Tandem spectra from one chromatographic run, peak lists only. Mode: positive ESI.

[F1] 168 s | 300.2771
105.0669:9;
107.0879:9;
125.0957:10;
133.0722:9;
171.1331:12;
179.0356:9;
180.9795:8;
185.0927:9;
193.1259:8;
193.1508:8;
209.1596:11;
219.1037:16;
220.1008:33;
221.0751:8;
222.0141:8;
223.0944:13;
225.1434:9;
227.0031:10;
240.9881:9;
241.0523:9;
244.1335:8;
244.2175:9;
248.1145:8;
255.1164:9;
257.9728:9;
283.1766:13;
295.0984:9;
300.2757:100

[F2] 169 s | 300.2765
96.0405:3;
140.1439:10;
141.0894:3;
145.0614:4;
162.9754:7;
171.0498:3;
175.1134:3;
180.9915:3;
185.0016:3;
219.0973:6;
220.0992:12;
221.1073:4;
225.1447:3;
238.1061:5;
239.2334:5;
240.9896:7;
242.1288:3;
254.0526:3;
257.2454:5;
261.1018:3;
264.2305:3;
274.1041:3;
274.9846:3;
280.1591:3;
281.1804:3;
292.1179:3;
298.2487:3;
300.2776:100

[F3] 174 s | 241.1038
127.0377:7;
127.0816:7;
131.0847:11;
140.1447:9;
143.9693:7;
149.1396:7;
149.9671:7;
153.9710:6;
154.9629:7;
162.9724:16;
165.0569:8;
168.8240:10;
170.0675:6;
175.0557:7;
179.0864:10;
180.1159:7;
181.0823:10;
181.9931:7;
182.1274:8;
210.1004:7;
212.0232:7;
221.1207:9;
222.0885:8;
227.1293:6;
232.0537:7;
239.0945:11;
239.1207:11;
241.1057:100

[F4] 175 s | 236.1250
93.0700:6;
99.0459:6;
109.1054:5;
119.0839:5;
131.0869:10;
133.0699:7;
135.0470:6;
137.0970:5;
140.1148:5;
143.0486:5;
143.1298:8;
145.1044:6;
147.0324:6;
163.0531:5;
167.1112:6;
168.9558:5;
177.1234:8;
183.0712:8;
197.0287:7;
201.1340:5;
206.0296:6;
212.9630:5;
213.0995:5;
216.1551:5;
219.0027:5;
219.1434:9;
234.1552:7;
236.1248:100

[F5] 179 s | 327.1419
105.0812:2;
107.0551:3;
121.0642:2;
146.1121:2;
151.0765:2;
169.0878:2;
213.0748:6;
223.0962:10;
229.0890:2;
246.1561:4;
247.0343:3;
261.0988:2;
261.1555:3;
266.1193:3;
271.0945:3;
271.1403:3;
271.1653:2;
275.1103:3;
275.1631:2;
283.0463:3;
285.2714:5;
287.1289:4;
289.1772:6;
299.1880:3;
302.0313:2;
325.1631:4;
325.1983:3;
327.1413:100

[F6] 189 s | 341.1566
97.0693:4;
107.0849:4;
120.8650:5;
123.0762:6;
149.0246:7;
151.1098:4;
155.0818:5;
165.0492:5;
171.0865:5;
173.0601:5;
178.0996:5;
181.0975:5;
183.0767:4;
189.0955:5;
194.0538:4;
213.0749:6;
214.1003:5;
222.1182:4;
227.0453:5;
237.1144:11;
240.2353:11;
261.1482:7;
278.1291:5;
291.2072:5;
305.1651:7;
325.1292:5;
339.1622:6;
341.1576:100

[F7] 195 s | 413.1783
123.0408:4;
160.0909:4;
183.9205:4;
202.1742:4;
223.0981:4;
242.1322:4;
257.0753:4;
261.1600:5;
275.0970:4;
279.1988:6;
282.1095:4;
288.1181:4;
299.1088:9;
308.9115:5;
309.1176:4;
325.2081:4;
329.1680:4;
352.2856:4;
356.1938:6;
362.1077:4;
364.8510:4;
365.1552:4;
395.1971:4;
407.6930:4;
411.1852:6;
411.2309:8;
411.3434:6;
413.1775:100

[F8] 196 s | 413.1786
127.0286:4;
135.0787:7;
147.1193:6;
187.1137:4;
201.0833:5;
203.1487:5;
209.1120:4;
215.0680:4;
223.0927:7;
241.1544:4;
246.9966:4;
252.1434:6;
261.1030:6;
265.0887:5;
298.0872:4;
299.1054:8;
309.1297:13;
319.1067:5;
325.0680:4;
344.2051:5;
345.1917:8;
365.1942:6;
368.0854:6;
369.1714:6;
375.1292:4;
398.1974:4;
411.2315:6;
413.1773:100

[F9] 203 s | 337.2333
105.0690:8;
107.0839:10;
143.0865:12;
147.1146:9;
161.1023:10;
163.0711:9;
163.1168:9;
167.0676:9;
175.0557:9;
181.1189:10;
185.1182:10;
191.1014:9;
193.0874:9;
193.1151:9;
205.1280:9;
219.1423:10;
240.9198:10;
250.1858:13;
258.2766:14;
277.0548:10;
291.1927:9;
291.2379:9;
307.1930:9;
308.0168:10;
321.1866:8;
331.1571:8;
335.1821:100;
337.2343:29

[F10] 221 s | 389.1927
105.0711:11;
149.0611:15;
151.0353:34;
159.0765:14;
175.0706:20;
191.0676:19;
199.0708:12;
205.0833:11;
235.0922:13;
244.1384:12;
245.1167:35;
247.1297:40;
267.1324:31;
273.1136:12;
285.1447:45;
287.1623:12;
303.1220:100;
304.1256:15;
305.1440:11;
311.2179:87;
312.2232:25;
325.1531:19;
343.1551:16;
345.1653:21;
355.1854:24;
357.2002:14;
361.1750:13;
371.1891:11

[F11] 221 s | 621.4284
99.0559:7;
155.0834:8;
165.1337:9;
182.0738:7;
193.1566:8;
197.0876:7;
214.1674:7;
221.1169:7;
235.1992:7;
257.1521:8;
263.0676:9;
276.2108:7;
287.1023:9;
309.1760:10;
309.2105:9;
312.2156:8;
313.1799:11;
314.1810:7;
315.1898:51;
316.1953:12;
331.1840:9;
333.2014:100;
334.2040:28;
433.1667:8;
500.2876:8;
522.2696:7;
563.2831:7;
586.4298:9

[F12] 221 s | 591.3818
105.0691:7;
107.1334:9;
121.0621:6;
121.1037:7;
133.0816:8;
137.0995:6;
167.0651:6;
205.0910:7;
215.1062:7;
227.0364:7;
229.0786:14;
235.1290:6;
243.1026:8;
267.0888:6;
287.0551:6;
295.1945:7;
295.2185:7;
302.6890:6;
303.1529:27;
308.1986:7;
311.2204:35;
315.1895:51;
331.2369:7;
333.2022:100;
333.2539:9;
334.1982:12;
335.2121:9;
351.2102:7

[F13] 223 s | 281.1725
121.0624:42;
166.0955:10;
195.1001:6;
207.0995:100;
208.1018:9;
263.1615:12;
281.1721:61

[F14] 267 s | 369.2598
138.1385:8;
159.1156:10;
165.0980:9;
194.0568:8;
195.0618:13;
234.0319:8;
237.1170:10;
249.1946:10;
250.1506:8;
251.0801:8;
267.1571:100;
268.1592:15;
281.1180:8;
290.0981:8;
291.1941:8;
293.2063:43;
294.2219:11;
295.2290:10;
299.1334:9;
308.1306:11;
309.1787:8;
310.1796:8;
314.1495:8;
323.2841:10;
328.1880:9;
330.1044:8;
349.9789:8;
369.2616:74

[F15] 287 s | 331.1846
103.9827:9;
121.1059:9;
146.0232:8;
166.1032:9;
188.0768:25;
189.0819:9;
191.0630:8;
194.0844:10;
195.0861:8;
207.1036:9;
217.0839:8;
223.0934:11;
229.0811:9;
235.1016:15;
236.1035:8;
244.9151:8;
246.1589:100;
246.8156:10;
247.1633:15;
263.1645:16;
277.2140:9;
278.1483:13;
283.0800:11;
309.2197:10;
311.2037:9;
313.1779:31;
315.2049:9;
331.1858:26

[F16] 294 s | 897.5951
167.0471:9;
181.0547:9;
211.0637:53;
217.0840:11;
229.0744:71;
229.1521:8;
231.0915:15;
243.0902:9;
305.1420:9;
307.1568:68;
308.1563:13;
309.1653:10;
313.1727:17;
325.1670:100;
326.1772:14;
327.1681:12;
331.1864:25;
343.1829:23;
383.1707:41;
384.1687:10;
479.2649:39;
484.2634:9;
575.3588:15;
611.3828:96;
612.3875:35;
613.3851:16;
615.3743:13;
617.3967:9

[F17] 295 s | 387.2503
112.0269:4;
149.0963:16;
151.0438:5;
181.0493:4;
186.0183:4;
195.0942:5;
203.0963:5;
203.1432:4;
207.0986:18;
208.1032:10;
221.1079:4;
229.0710:6;
251.0703:5;
263.1676:6;
275.1928:8;
291.1906:17;
292.1973:10;
309.2029:100;
310.2080:25;
311.2079:6;
317.1227:5;
321.1723:5;
323.0583:4;
327.2256:28;
328.2350:7;
369.1857:5;
370.1926:5;
387.2539:5

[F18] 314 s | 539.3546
108.0559:5;
155.0694:5;
177.0361:7;
193.0810:7;
206.1192:5;
207.2026:5;
226.8563:6;
235.1288:5;
242.2932:6;
257.1966:5;
282.1429:5;
283.0797:5;
296.2621:5;
297.0780:6;
299.2017:6;
318.2503:7;
322.1252:5;
325.1629:38;
326.1709:9;
335.1929:5;
336.0607:6;
407.1948:7;
480.4902:6;
497.3757:5;
499.5041:6;
536.3119:5;
537.2802:5;
539.3552:100

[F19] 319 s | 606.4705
109.1034:4;
125.0913:4;
167.0032:5;
169.0929:5;
189.1173:5;
205.0880:4;
205.1136:5;
206.0839:4;
206.1156:79;
207.1190:10;
245.1266:4;
265.0855:5;
319.2247:4;
333.2010:8;
335.1272:4;
335.1891:4;
336.2504:100;
336.3343:4;
337.2522:19;
338.2624:9;
341.1951:5;
355.1989:6;
525.0928:5;
539.3592:6;
587.4080:5

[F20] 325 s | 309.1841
97.1024:12;
151.1120:12;
155.0997:13;
165.1256:17;
177.1232:10;
179.0679:30;
181.0650:10;
227.0748:11;
234.1377:10;
235.1040:11;
241.1488:14;
243.1455:13;
248.1519:21;
255.1321:11;
264.1948:13;
278.1784:11;
278.6931:13;
279.1636:23;
281.1805:13;
285.1424:12;
290.1995:80;
290.8638:11;
291.1605:28;
293.2119:11;
294.2065:17;
299.2059:100;
299.7075:65;
301.2023:19

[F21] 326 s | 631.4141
191.0655:7;
293.2086:100;
294.2114:25;
295.2135:7;
357.2021:8;
358.2061:8;
359.2108:8;
361.1964:33;
362.1977:4

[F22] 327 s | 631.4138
293.2084:100;
294.2117:29;
295.2126:7;
340.1905:4;
357.2039:10;
358.2065:12;
359.2166:6;
361.1941:36;
362.1991:12

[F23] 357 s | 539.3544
199.0583:11;
200.0628:7;
207.0505:7;
210.0712:5;
231.1749:7;
237.1807:7;
239.0602:7;
253.1460:7;
279.1419:7;
281.2140:8;
325.1611:8;
326.1653:9;
331.2144:6;
339.2492:6;
366.2241:7;
393.8911:8;
414.0096:6;
419.1848:7;
446.8333:6;
454.3616:6;
473.0722:7;
486.9333:9;
489.4788:6;
489.9859:8;
499.0117:9;
521.7683:5;
537.3391:12;
539.3522:100

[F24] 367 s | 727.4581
133.9853:8;
147.0831:11;
163.0608:8;
226.9432:8;
237.1105:8;
247.0874:7;
309.2039:11;
311.2560:8;
346.1909:7;
350.9805:7;
351.1665:7;
359.1860:7;
383.2444:8;
393.8600:8;
396.2730:7;
408.8993:7;
439.1599:11;
449.2730:8;
451.0254:11;
469.1590:7;
495.2208:8;
511.9730:7;
524.0353:7;
557.2574:9;
645.3307:9;
650.2137:7;
692.3994:9;
727.4620:100

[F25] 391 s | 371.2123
100.9644:14;
121.0667:17;
128.0557:15;
136.9734:15;
143.0822:17;
145.1009:17;
151.0314:15;
165.0873:18;
183.1034:16;
195.1196:14;
205.1990:15;
212.0693:18;
227.1302:38;
228.1355:17;
253.1366:17;
277.1803:20;
279.2318:17;
282.3199:15;
284.2627:14;
304.1272:19;
313.1723:18;
328.2079:17;
331.2233:100;
332.2267:39;
353.1985:14;
353.2584:14;
369.2699:16;
369.2967:13

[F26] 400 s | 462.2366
157.0835:8;
203.1462:8;
265.1571:5;
284.2062:6;
288.9330:6;
302.7133:5;
307.8633:7;
331.2299:5;
402.1227:6;
403.2849:7;
434.2527:6;
441.2900:7;
442.1726:6;
445.3967:8;
459.2416:5;
460.3298:7;
462.2391:100

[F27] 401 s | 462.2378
147.0012:1;
149.9550:1;
166.0916:2;
188.0707:1;
230.0843:1;
247.0564:1;
247.1409:1;
248.0898:1;
287.1866:1;
299.2433:1;
303.0770:1;
305.9213:1;
331.2307:2;
380.2235:1;
388.0952:1;
415.1833:1;
421.2460:1;
426.2688:1;
427.3337:1;
441.1520:1;
446.3002:1;
456.2167:1;
460.3469:1;
462.2387:100

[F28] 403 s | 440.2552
107.0469:6;
120.0792:6;
141.0471:4;
148.0753:6;
155.0249:4;
157.0410:6;
166.0858:4;
167.0702:7;
168.0337:4;
169.0413:5;
183.9071:4;
184.0538:11;
185.0361:30;
185.1020:4;
186.0485:8;
202.0621:15;
203.0567:4;
224.2023:6;
256.1349:4;
298.1181:9;
354.2458:6;
372.2537:5;
408.2296:100;
409.2307:29;
410.2289:27;
411.2244:8;
438.2660:4;
440.2549:24

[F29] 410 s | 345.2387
109.0992:7;
119.0883:9;
125.1002:6;
131.0390:6;
133.0929:10;
175.0081:8;
182.1246:6;
192.1481:8;
194.1507:6;
240.2312:6;
263.9040:6;
276.8293:6;
307.3079:10;
309.1878:6;
311.1506:8;
325.3228:5;
329.2545:5;
343.0652:5;
343.2204:9;
345.2401:100

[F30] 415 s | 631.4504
156.0723:5;
199.1128:4;
207.0595:4;
247.1314:5;
289.1833:5;
297.2360:4;
309.2030:15;
310.8350:4;
311.2106:4;
314.1738:5;
331.2303:7;
336.2323:4;
344.9222:6;
345.2407:100;
346.2443:28;
347.2515:8;
347.2955:5;
363.2487:4;
377.1831:4;
380.1380:4;
427.9838:5;
445.3000:5;
519.8889:4;
544.0646:4;
600.3238:5;
617.4479:5;
618.4275:4;
628.3557:4

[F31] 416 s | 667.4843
125.8292:9;
162.1016:6;
217.9262:9;
271.1643:6;
301.1293:6;
311.2070:7;
312.3034:7;
345.2404:100;
346.2417:34;
347.2472:5;
349.1818:11;
362.9414:6;
367.2267:7;
375.2548:5;
377.0477:10;
377.2178:6;
383.2618:9;
436.3078:7;
459.1730:7;
519.2037:7;
538.3049:7;
580.0849:6;
591.2651:6;
607.8566:10;
665.3378:8;
665.4340:9

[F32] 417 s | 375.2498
79.9281:5;
192.0628:6;
211.2039:5;
217.0692:5;
239.1406:5;
263.2289:4;
267.1895:5;
285.0891:7;
297.2016:6;
304.2074:7;
305.2184:5;
309.2034:11;
313.1797:6;
319.1425:5;
330.1293:5;
331.1860:5;
331.3092:6;
335.1894:6;
336.2542:7;
341.1733:6;
342.1555:5;
351.1422:8;
355.2179:6;
373.1854:5;
373.3431:6;
375.2498:100

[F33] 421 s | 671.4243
135.0031:7;
226.9615:6;
247.0936:5;
288.9191:7;
318.2256:7;
343.1422:6;
345.2403:100;
346.0983:7;
346.2414:31;
347.1246:5;
347.2441:6;
348.2379:6;
349.1730:27;
350.1807:10;
372.1632:7;
373.2505:7;
376.2286:12;
412.2221:8;
442.1427:6;
447.8482:6;
490.7003:6;
503.2204:6;
513.2617:6;
534.1592:6;
545.2532:7;
591.3843:6;
614.0989:5;
671.4191:8

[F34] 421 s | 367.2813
135.0819:7;
149.0206:6;
192.0932:5;
207.0968:5;
220.9305:8;
221.9137:8;
239.0607:6;
273.9859:6;
283.1536:5;
284.8810:6;
285.8459:6;
286.3151:7;
287.3081:6;
288.9296:7;
290.1081:6;
291.1938:7;
297.3184:6;
309.2071:7;
310.0636:6;
311.2563:7;
321.1226:6;
344.2167:6;
347.3884:5;
350.2617:7;
365.1091:6;
365.1364:10;
365.1998:7;
367.2818:100

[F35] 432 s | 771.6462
226.9521:10;
291.7610:5;
311.2553:100;
312.2610:22;
313.2594:5;
319.1743:5;
328.2442:5;
344.2237:5;
347.2248:7;
403.1406:5;
403.8242:5;
432.9178:6;
439.2303:5;
445.1652:5;
451.2959:6;
479.3528:5;
480.3162:5;
481.2283:5;
481.3608:5;
481.4034:5;
483.3539:5;
486.1349:5;
593.2784:5;
656.3280:5;
701.1358:5;
767.5691:5;
769.2794:5;
769.4263:5

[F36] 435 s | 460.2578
156.9855:3;
163.1442:3;
164.1065:3;
203.1453:3;
223.1329:4;
226.9515:4;
231.1593:3;
232.9602:3;
289.0874:3;
305.9130:3;
321.1783:3;
323.1072:3;
329.2247:3;
343.2043:3;
345.1833:4;
353.2650:3;
372.2965:4;
379.1632:3;
390.2176:5;
397.1478:3;
417.8851:3;
420.2400:3;
428.2375:3;
440.3187:3;
446.1680:3;
457.2897:3;
458.2805:3;
460.2563:100

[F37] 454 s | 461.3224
168.9250:7;
171.0614:8;
173.0779:6;
188.9834:6;
212.2059:19;
221.1347:7;
229.2160:5;
230.2215:7;
231.2178:10;
237.1812:6;
248.2292:6;
264.1049:8;
264.9206:5;
303.1775:5;
315.1201:7;
326.2824:6;
335.1458:6;
342.6639:7;
375.2152:5;
413.3791:5;
414.1685:6;
421.3032:7;
431.1532:7;
440.3916:5;
459.1816:6;
459.2079:6;
459.2620:7;
461.3235:100

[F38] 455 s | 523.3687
235.2052:5;
237.1812:9;
258.2543:6;
267.2026:4;
273.1791:100;
274.1822:14;
287.2001:5;
295.1330:5;
302.6924:5;
306.2167:5;
306.2764:4;
333.3047:6;
339.2119:6;
360.8702:5;
375.2029:5;
387.0412:5;
416.1798:5;
416.2569:5;
475.4873:5;
481.0802:5;
483.2041:4;
507.0453:4;
507.5070:6;
518.4423:5;
520.3214:7;
521.3400:9;
521.4299:5;
523.3707:54

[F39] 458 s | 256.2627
125.1291:5;
135.1164:5;
151.0950:4;
157.0982:4;
189.0926:4;
234.1318:5;
237.2177:4;
239.1435:4;
256.2634:100

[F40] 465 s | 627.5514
168.1367:10;
184.0905:9;
249.1406:9;
258.2763:9;
288.9274:7;
308.8763:6;
325.2705:100;
326.2742:60;
327.2710:6;
341.2134:7;
359.2160:6;
362.9335:7;
384.1877:6;
406.1631:7;
424.8941:5;
465.3343:7;
492.8937:12;
540.4908:7;
557.3606:8;
582.3011:8;
621.2610:6;
624.3831:6;
625.3824:6

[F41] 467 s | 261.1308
218.1200:9;
242.9813:11;
259.0813:14;
259.1140:5;
259.2803:22;
261.1316:100

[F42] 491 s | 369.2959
113.1290:11;
119.0838:8;
126.0345:9;
131.9861:7;
165.0182:9;
183.1060:7;
190.1695:7;
216.9340:10;
252.9117:7;
255.2084:8;
281.1769:14;
282.1826:10;
285.9361:9;
289.1523:8;
299.2220:8;
317.1966:15;
324.7448:9;
327.2242:8;
346.2297:8;
349.2188:9;
350.2769:8;
352.8581:9;
353.0899:13;
367.1540:7;
367.2365:15;
367.2772:7;
367.3488:9;
369.2974:100

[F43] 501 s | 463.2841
158.1529:74;
226.9495:69;
239.0854:76;
251.1273:71;
262.9193:86;
282.2770:60;
308.9294:91;
309.1918:69;
328.9445:64;
329.1848:84;
389.2607:93;
404.8212:100;
433.3948:74;
452.8072:62;
461.3094:41;
461.3739:97;
463.2827:100

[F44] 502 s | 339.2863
110.9005:5;
124.0206:7;
147.0637:6;
156.9810:5;
197.1460:5;
263.1834:5;
269.8701:7;
270.9828:7;
277.1340:6;
278.1852:6;
293.1801:6;
294.1828:7;
297.1704:5;
300.9770:5;
301.1320:4;
310.7188:7;
311.1786:6;
321.1684:7;
337.1010:10;
337.1529:4;
337.2055:7;
337.2362:5;
339.2858:100

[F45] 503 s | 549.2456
112.0521:59;
115.9663:39;
119.0861:39;
157.0658:64;
179.0382:55;
223.1306:50;
237.9999:51;
257.0687:63;
263.1286:45;
272.2357:45;
279.1154:60;
362.9259:45;
375.2255:43;
411.1822:90;
418.8754:47;
419.1958:66;
421.1636:42;
430.2054:47;
482.2703:55;
485.1084:51;
485.3582:53;
487.2806:72;
514.3758:42;
516.2281:41;
531.2659:100;
532.3091:53;
547.4272:64;
549.2533:75

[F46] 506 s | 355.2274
132.9881:10;
179.0966:9;
201.0943:10;
208.1371:9;
285.1523:9;
289.9039:10;
296.2958:10;
307.1400:11;
312.2886:11;
319.9138:10;
321.3143:9;
330.8883:9;
332.3054:8;
337.2614:10;
338.3515:9;
352.7869:10;
353.1889:10;
353.2169:8;
353.2704:9;
353.3403:8;
355.2255:100

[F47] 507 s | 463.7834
153.0558:38;
162.9030:43;
180.9498:35;
226.9578:40;
234.0310:31;
302.8925:31;
323.2043:41;
327.9324:79;
383.2204:37;
385.2256:41;
394.2109:33;
394.6971:31;
411.8134:54;
421.8332:35;
427.2379:35;
427.3202:36;
461.3053:55;
463.7832:100

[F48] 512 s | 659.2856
339.2866:100;
340.2898:39;
341.2917:9;
659.2883:15

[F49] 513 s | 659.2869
56.0475:4;
226.9560:4;
292.2236:4;
313.0846:4;
339.2877:100;
340.2891:37;
341.2936:10;
347.2554:4;
375.2181:5;
389.1425:5;
439.2017:4;
453.1667:4;
524.8239:6;
657.3853:10;
659.2877:47

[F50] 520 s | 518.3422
157.0807:34;
165.1283:29;
208.0714:30;
217.1247:36;
227.9576:28;
232.9760:30;
246.8652:36;
247.1280:34;
249.1622:24;
281.0640:31;
301.2050:38;
311.9655:26;
355.1313:26;
383.1508:23;
389.2875:30;
391.1589:27;
449.9438:32;
454.0650:23;
458.3627:32;
471.1741:25;
476.9460:25;
485.2789:32;
488.1509:30;
508.8568:27;
515.3986:72;
516.0880:31;
516.3821:81;
518.3430:100

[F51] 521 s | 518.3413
161.1325:33;
166.0888:29;
174.9397:27;
194.0536:29;
200.9535:26;
205.1592:29;
226.9521:28;
229.1522:24;
265.1758:27;
279.1222:23;
280.0673:22;
295.9401:29;
303.1043:31;
305.1660:25;
313.1866:23;
344.2199:26;
349.1968:38;
355.8026:22;
357.8896:27;
402.1142:27;
448.3411:23;
459.1088:32;
479.3788:29;
481.3504:22;
515.4052:33;
516.3779:25;
518.3434:100

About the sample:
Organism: Cyanobacteria
MS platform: maXis
Preparation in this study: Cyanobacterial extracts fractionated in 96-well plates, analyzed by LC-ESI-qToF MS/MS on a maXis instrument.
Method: LC-ESI-qToF MS/MS, maXis
Project: Cyanobacteria
